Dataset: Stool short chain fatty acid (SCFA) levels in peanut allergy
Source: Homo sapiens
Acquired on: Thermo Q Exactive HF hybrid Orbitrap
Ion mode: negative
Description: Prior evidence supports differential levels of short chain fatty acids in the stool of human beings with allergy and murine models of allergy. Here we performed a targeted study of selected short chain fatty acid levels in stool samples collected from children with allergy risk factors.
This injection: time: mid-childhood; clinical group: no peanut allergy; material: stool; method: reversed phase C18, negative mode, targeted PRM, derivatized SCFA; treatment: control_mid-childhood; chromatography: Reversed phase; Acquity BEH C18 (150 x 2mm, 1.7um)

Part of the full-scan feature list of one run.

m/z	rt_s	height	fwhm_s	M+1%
162.907	282	8.1e3	5	-
384.874	282	8.1e3	14	-
199.097	282	7.7e3	3	-
183.913	282	6.6e3	2	-
226.900	282	9.7e3	9	-
258.892	282	7.6e3	2	-
333.915	283	9.5e3	13	-
271.907	283	8.1e3	3	-
164.045	283	6.8e3	4	-
254.097	283	1.5e4	3	-
181.153	283	1.4e4	4	-
340.876	283	7.9e3	2	-
340.010	283	2.0e4	3	-
251.078	284	1.1e4	3	-
221.842	284	7.8e3	9	-
251.901	284	6.4e3	2	-
273.047	284	8.6e3	4	-
237.955	284	8.1e3	13	-
464.868	284	8.0e3	5	-
168.946	284	7.6e3	5	-
365.849	284	7.6e3	4	-
159.084	284	7.5e3	8	-
405.876	284	7.1e3	5	-
199.002	284	6.9e3	5	-
294.092	284	9.7e3	3	-
427.146	285	2.1e4	3	-
161.893	285	8.2e3	6	-
317.921	285	8.0e3	10	-
456.878	285	7.4e3	5	-
312.875	285	7.2e3	8	-
154.945	285	1.4e4	84	-
289.890	285	9.7e3	12	-
308.911	285	8.3e3	6	-
314.923	285	8.1e3	9	-
355.893	285	7.6e3	2	-
255.861	285	6.7e3	3	-
355.860	285	6.0e3	3	-
235.861	285	1.2e4	18	-
350.923	285	8.9e3	8	-
284.906	285	8.3e3	7	-
